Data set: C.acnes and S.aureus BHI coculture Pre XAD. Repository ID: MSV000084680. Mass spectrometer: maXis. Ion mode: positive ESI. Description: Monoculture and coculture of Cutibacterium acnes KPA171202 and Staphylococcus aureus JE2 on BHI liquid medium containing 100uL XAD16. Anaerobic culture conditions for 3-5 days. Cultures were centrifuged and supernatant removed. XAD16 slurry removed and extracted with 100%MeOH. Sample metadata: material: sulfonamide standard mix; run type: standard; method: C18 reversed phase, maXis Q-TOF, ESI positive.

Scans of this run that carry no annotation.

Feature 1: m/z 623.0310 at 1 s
289.9433 64, 331.9535 100, 351.9599 82, 393.9706 203, 413.9770 123, 415.9724 122, 455.9882 164, 457.9837 52, 475.9946 217, 477.9903 358, 540.0068 999, 541.0098 108, 558.0176 299, 623.0325 986

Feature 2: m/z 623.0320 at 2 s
289.9444 65, 331.9544 112, 351.9601 85, 393.9708 219, 413.9772 142, 415.9731 140, 455.9888 181, 457.9840 58, 475.9941 224, 477.9897 383, 540.0073 999, 541.0100 126, 558.0183 329, 623.0331 990

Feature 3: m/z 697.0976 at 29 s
237.1342 45, 311.0036 40, 393.9758 48, 540.0082 125, 602.0390 48, 622.0286 999, 623.0332 182, 623.0723 83

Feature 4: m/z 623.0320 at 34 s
289.9433 61, 331.9536 105, 351.9603 76, 393.9709 199, 413.9769 142, 415.9728 134, 455.9872 174, 457.9829 65, 475.9931 214, 477.9891 398, 540.0060 981, 541.0066 117, 558.0173 333, 623.0325 999

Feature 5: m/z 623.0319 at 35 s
289.9434 68, 331.9539 141, 351.9608 88, 393.9707 236, 413.9770 150, 415.9725 138, 455.9869 221, 457.9841 65, 475.9939 238, 477.9900 383, 540.0061 999, 541.0095 112, 558.0163 346, 623.0315 981

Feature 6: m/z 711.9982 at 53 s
400.0937 52, 427.0151 52, 518.1954 59, 540.0079 61, 577.0821 71, 622.0308 999, 623.0217 225, 644.0038 182

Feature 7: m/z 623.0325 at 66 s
289.9436 69, 331.9540 120, 351.9600 84, 393.9706 214, 413.9774 141, 415.9723 132, 455.9876 209, 457.9816 55, 475.9938 204, 477.9890 375, 540.0061 999, 541.0078 121, 558.0174 339, 623.0317 966

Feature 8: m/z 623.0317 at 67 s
289.9424 71, 331.9536 99, 351.9591 93, 393.9702 226, 413.9766 135, 415.9719 132, 455.9867 183, 457.9822 66, 475.9948 239, 477.9892 386, 540.0056 999, 541.0088 105, 558.0168 331, 623.0316 999

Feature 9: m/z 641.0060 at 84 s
239.0919 168, 308.0441 165, 339.0026 177, 502.0413 156, 602.0183 999, 637.9597 177

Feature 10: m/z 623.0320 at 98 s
289.9433 56, 331.9543 114, 351.9605 79, 393.9709 214, 413.9768 137, 415.9728 133, 455.9874 182, 457.9844 69, 475.9947 216, 477.9897 361, 540.0065 999, 541.0096 109, 558.0174 304, 623.0320 999

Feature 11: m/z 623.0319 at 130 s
289.9442 66, 331.9531 124, 351.9604 83, 393.9706 225, 413.9774 151, 415.9726 138, 455.9876 196, 457.9848 71, 475.9936 231, 477.9901 399, 540.0069 999, 541.0089 115, 558.0172 355, 623.0322 990

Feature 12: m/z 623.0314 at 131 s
289.9437 73, 331.9543 129, 351.9601 90, 393.9706 228, 413.9773 142, 415.9720 137, 455.9865 187, 457.9834 55, 475.9936 217, 477.9891 361, 540.0062 999, 541.0079 105, 558.0157 321, 623.0310 983

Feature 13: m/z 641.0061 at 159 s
429.0976 183, 498.9803 170, 602.0259 999, 603.0327 276

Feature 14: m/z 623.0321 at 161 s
289.9433 64, 331.9539 116, 351.9597 89, 393.9710 235, 413.9776 146, 415.9727 151, 455.9877 185, 457.9845 68, 475.9935 243, 477.9901 377, 540.0059 976, 541.0062 108, 558.0170 336, 623.0316 999

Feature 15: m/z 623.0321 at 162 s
289.9443 76, 331.9544 133, 351.9603 95, 393.9705 222, 413.9761 150, 415.9721 139, 455.9880 203, 457.9833 68, 475.9944 232, 477.9902 411, 540.0061 999, 541.0073 139, 558.0175 352, 623.0326 990

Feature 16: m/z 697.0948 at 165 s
291.9386 57, 420.9485 51, 466.9410 54, 539.9958 55, 559.0190 51, 622.0268 999, 623.0207 105, 623.0500 101

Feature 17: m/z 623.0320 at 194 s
289.9442 55, 331.9546 117, 351.9596 80, 393.9711 222, 413.9771 140, 415.9727 121, 455.9873 199, 457.9858 67, 475.9939 215, 477.9897 359, 540.0063 992, 541.0089 114, 558.0167 343, 623.0319 999

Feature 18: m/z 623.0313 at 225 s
289.9437 73, 331.9527 138, 351.9611 75, 393.9705 237, 413.9783 147, 415.9734 159, 455.9868 200, 457.9846 69, 475.9941 228, 477.9894 395, 540.0067 999, 541.0093 126, 558.0171 335, 623.0317 976

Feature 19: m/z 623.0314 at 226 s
289.9436 73, 331.9535 113, 351.9601 91, 393.9702 234, 413.9773 157, 415.9725 148, 455.9874 210, 457.9847 76, 475.9942 247, 477.9901 394, 540.0065 999, 541.0109 112, 558.0168 348, 623.0317 995

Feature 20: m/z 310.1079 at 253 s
182.0624 48, 183.0664 42, 210.0545 235, 210.0914 66, 238.0857 999, 239.0886 260, 240.0922 57, 282.0756 380, 283.0821 45, 310.1083 459

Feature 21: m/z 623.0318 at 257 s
289.9425 74, 331.9527 119, 351.9587 92, 393.9699 226, 413.9759 136, 415.9717 127, 455.9865 205, 457.9816 60, 475.9934 228, 477.9890 407, 540.0052 999, 541.0085 124, 558.0157 357, 623.0311 995

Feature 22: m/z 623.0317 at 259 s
289.9426 60, 331.9541 111, 351.9604 85, 393.9711 236, 413.9775 144, 415.9741 128, 455.9867 211, 457.9827 68, 475.9934 213, 477.9894 322, 540.0062 999, 541.0098 101, 558.0163 331, 623.0316 970

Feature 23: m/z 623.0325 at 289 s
289.9437 67, 331.9558 123, 351.9614 101, 393.9709 200, 413.9773 145, 415.9733 134, 455.9883 203, 457.9855 72, 475.9941 230, 477.9889 387, 540.0054 976, 541.0104 125, 558.0153 341, 623.0293 999

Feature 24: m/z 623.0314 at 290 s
289.9441 69, 331.9545 112, 351.9598 89, 393.9715 235, 413.9765 140, 415.9731 120, 455.9870 185, 457.9843 55, 475.9936 200, 477.9895 389, 540.0063 987, 541.0085 124, 558.0159 326, 623.0321 999

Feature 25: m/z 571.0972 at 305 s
293.0136 171, 301.0735 999, 302.0777 154, 303.0728 45

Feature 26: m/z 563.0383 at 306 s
156.0084 102, 204.0409 104, 208.0439 47, 253.1288 50, 271.0328 52, 279.0886 119, 282.1403 76, 292.1697 52, 293.0121 999, 294.0116 75, 295.0060 107, 311.0286 64, 345.0042 52, 363.0073 140

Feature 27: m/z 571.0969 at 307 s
293.0134 190, 301.0727 999, 302.0749 133

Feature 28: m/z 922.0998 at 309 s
301.0732 999, 302.0738 108, 303.0717 91

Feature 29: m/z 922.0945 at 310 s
274.0912 55, 301.0711 999, 302.0738 106, 303.0661 83

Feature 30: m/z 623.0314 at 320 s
289.9439 62, 331.9547 100, 351.9616 85, 393.9714 210, 413.9783 155, 415.9741 129, 455.9885 194, 457.9834 60, 475.9956 221, 477.9905 364, 540.0083 942, 541.0112 117, 558.0184 324, 623.0336 999
